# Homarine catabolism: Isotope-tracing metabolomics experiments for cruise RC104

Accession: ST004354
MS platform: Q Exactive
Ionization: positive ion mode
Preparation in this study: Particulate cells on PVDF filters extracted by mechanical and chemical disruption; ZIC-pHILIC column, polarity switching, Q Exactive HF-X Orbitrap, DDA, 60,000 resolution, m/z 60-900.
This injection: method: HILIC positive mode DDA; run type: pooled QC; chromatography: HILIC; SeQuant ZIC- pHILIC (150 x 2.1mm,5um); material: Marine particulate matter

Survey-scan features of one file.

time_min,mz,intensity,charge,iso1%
15.84,283.970,7.9e3,-,-
15.84,243.207,7.8e3,-,-
15.89,180.109,7.5e3,-,-
15.89,273.940,7.2e3,-,-
15.93,281.935,1.3e4,-,-
15.96,167.013,8.7e3,-,-
15.98,94.547,3.8e4,-,-
15.98,172.958,7.1e3,-,-
15.98,311.966,7.0e3,-,-
16.00,256.165,6.5e3,-,-
16.13,162.984,7.7e3,-,-
16.13,112.087,7.2e3,-,-
16.13,112.076,7.1e3,-,-
16.13,141.006,6.7e3,-,-
16.15,94.546,4.6e4,-,-
16.15,140.067,7.5e3,-,-
16.20,104.107,7.2e3,-,-
16.20,201.973,6.8e3,-,-
16.27,256.976,1.5e4,-,-
16.27,204.901,8.4e3,-,-
16.27,184.073,7.2e3,-,-
16.29,95.050,6.3e4,-,-
16.32,254.965,8.4e3,-,-
16.32,252.144,7.0e3,-,-
16.34,212.986,4.9e4,-,-
16.37,358.201,7.8e3,-,-
16.37,138.028,7.2e3,-,-
16.37,276.975,6.5e3,-,-
16.41,122.970,8.1e3,-,-
16.41,127.087,8.1e3,-,-
16.41,115.557,7.0e3,-,-
16.44,123.049,1.2e4,-,-
16.44,201.001,8.3e3,-,-
16.49,189.160,2.0e4,-,-
16.51,141.014,1.9e4,-,-
16.51,453.974,7.6e3,-,-
16.51,125.082,7.2e3,-,-
16.51,141.022,6.6e3,-,-
16.53,151.096,8.2e3,-,-
16.53,142.004,8.0e3,-,-
16.53,230.084,7.1e3,-,-
16.53,156.150,6.9e3,-,-
16.58,122.970,7.8e3,-,-
16.58,111.541,7.3e3,-,-
16.63,184.181,9.6e3,-,-
16.65,201.973,8.0e3,-,-
16.68,156.077,2.2e4,-,-
16.68,101.108,8.8e3,-,-
16.68,208.170,8.7e3,-,-
16.68,375.116,8.1e3,-,-
16.68,98.989,8.0e3,-,-
16.68,241.943,7.3e3,-,-
16.68,263.910,7.0e3,-,-
16.68,112.076,6.5e3,-,-
16.70,95.050,6.9e4,-,-
16.70,222.112,6.6e3,-,-
16.73,81.521,8.0e3,-,-
16.77,116.071,5.5e4,-,-
16.77,94.547,4.0e4,-,-
16.77,249.958,6.7e3,-,-
16.80,115.087,1.1e4,-,-
16.82,149.117,8.0e3,-,-
16.85,102.536,1.3e4,-,-
16.87,305.936,9.7e3,-,-
16.92,199.006,3.8e4,-,-
16.92,313.143,1.3e4,-,-
16.92,144.052,8.2e3,-,-
16.92,198.128,7.9e3,-,-
16.92,175.990,7.9e3,-,-
16.92,147.008,7.6e3,-,-
16.94,140.015,2.1e4,-,-
16.94,165.064,1.6e4,-,-
16.94,122.970,1.0e4,-,-
16.94,162.128,7.8e3,-,-
16.94,520.355,7.4e3,-,-
16.97,392.287,8.1e3,-,-
16.99,153.958,7.6e3,-,-
16.99,496.917,7.2e3,-,-
16.99,252.931,7.0e3,-,-
17.01,94.547,4.5e4,-,-
17.04,197.972,1.5e4,-,-
17.04,190.050,7.8e3,-,-
17.04,276.975,6.8e3,-,-
17.04,112.076,6.8e3,-,-
17.04,111.541,6.5e3,-,-
17.06,221.987,7.4e3,-,-
17.09,412.947,1.2e4,-,-
17.11,89.080,7.0e3,-,-
17.11,364.945,7.0e3,-,-
17.14,156.983,1.8e4,-,-
17.14,218.984,1.6e4,-,-
17.14,222.917,6.8e3,-,-
17.16,198.009,3.6e4,-,-
17.16,165.064,2.0e4,-,-
17.16,450.907,7.1e3,-,-
17.18,226.021,9.5e3,-,-
17.18,434.929,8.6e3,-,-
17.18,181.163,7.5e3,-,-
17.18,389.905,6.6e3,-,-
17.23,203.007,2.2e4,-,-
17.23,142.123,8.1e3,-,-
17.23,184.181,7.2e3,-,-
17.23,468.905,7.1e3,-,-
17.25,220.990,7.7e3,-,-
17.28,215.146,1.1e4,-,-
17.28,142.048,8.5e3,-,-
17.28,73.040,7.8e3,-,-
17.28,175.123,6.4e3,-,-
17.30,193.134,6.4e3,-,-
17.33,252.144,9.6e3,-,-
17.33,396.970,7.6e3,-,-
17.33,178.123,6.4e3,-,-
17.38,166.050,8.7e3,-,-
17.38,138.027,6.6e3,-,-
17.40,140.067,7.3e3,-,-
17.40,233.972,7.0e3,-,-
17.45,196.975,1.2e4,-,-
17.45,512.895,9.9e3,-,-
17.45,122.970,9.5e3,-,-
17.45,450.907,7.8e3,-,-
17.45,152.128,7.6e3,-,-
17.45,136.946,7.1e3,-,-
17.45,87.056,6.6e3,-,-
17.50,94.546,4.2e4,-,-
17.52,223.021,1.0e4,-,-
17.54,263.910,7.8e3,-,-
17.54,420.332,6.9e3,-,-
17.57,117.102,7.8e3,-,-
17.59,117.066,7.7e3,-,-
17.59,101.079,7.2e3,-,-
17.64,273.940,9.7e3,-,-
17.64,289.958,7.7e3,-,-
17.64,453.974,7.5e3,-,-
17.66,220.990,7.5e3,-,-
17.69,284.197,2.2e4,-,-
17.69,290.269,6.5e3,-,-
17.71,217.950,9.9e3,-,-
17.71,181.163,6.7e3,-,-
17.74,304.937,4.2e4,-,-
17.74,275.940,7.1e3,-,-
17.74,171.186,6.6e3,-,-
17.76,232.984,1.7e4,-,-
17.76,221.987,7.9e3,-,-
17.76,375.116,7.5e3,-,-
17.76,125.082,7.2e3,-,-
17.78,222.024,8.6e3,-,-
17.78,303.959,6.5e3,-,-
17.81,383.399,3.2e4,-,-
17.83,94.547,4.0e4,-,-
17.83,122.970,8.3e3,-,-
17.83,156.945,6.8e3,-,-
17.85,158.165,2.0e4,-,-
17.85,392.287,8.9e3,-,-
17.88,389.905,6.8e3,-,-
17.90,151.096,7.5e3,-,-
17.90,271.008,6.9e3,-,-
17.90,112.087,6.7e3,-,-
17.92,208.170,6.8e3,-,-
17.95,221.023,2.7e4,-,-
17.95,105.043,1.8e4,-,-
17.95,95.546,8.7e3,-,-
17.95,81.521,8.4e3,-,-
17.95,252.931,7.5e3,-,-
17.95,76.076,6.7e3,-,-
17.97,136.062,2.1e4,-,-
17.97,122.969,7.2e3,-,-
18.00,406.917,1.4e4,-,-
18.00,263.910,7.4e3,-,-
18.00,86.097,6.5e3,-,-
18.02,236.074,1.5e4,-,-
18.02,396.970,7.6e3,-,-
18.04,346.950,1.3e4,-,-
18.04,238.988,1.3e4,-,-
18.04,170.068,1.2e4,-,-
18.07,111.541,9.1e3,-,-
18.07,236.893,6.9e3,-,-
18.07,355.368,6.6e3,-,-
18.09,149.117,6.8e3,-,-
18.09,152.128,6.8e3,-,-
18.14,520.355,8.3e3,-,-
18.17,222.112,6.8e3,-,-
18.21,94.546,4.4e4,-,-
18.21,137.980,1.2e4,-,-
18.21,122.970,1.1e4,-,-
18.21,100.051,8.0e3,-,-
18.24,362.927,1.5e4,-,-
18.26,116.127,8.5e3,-,-
18.26,230.084,6.7e3,-,-
18.29,190.050,6.4e3,-,-
18.31,345.942,9.0e3,-,-
18.31,239.976,6.8e3,-,-
18.31,286.985,6.5e3,-,-
18.33,158.032,6.5e3,-,-
18.33,420.332,6.5e3,-,-
18.36,204.901,8.2e3,-,-
18.36,252.931,7.9e3,-,-
18.40,247.165,1.1e4,-,-
18.40,226.180,8.9e3,-,-
18.43,318.112,2.9e4,-,-
18.45,105.074,8.8e3,-,-
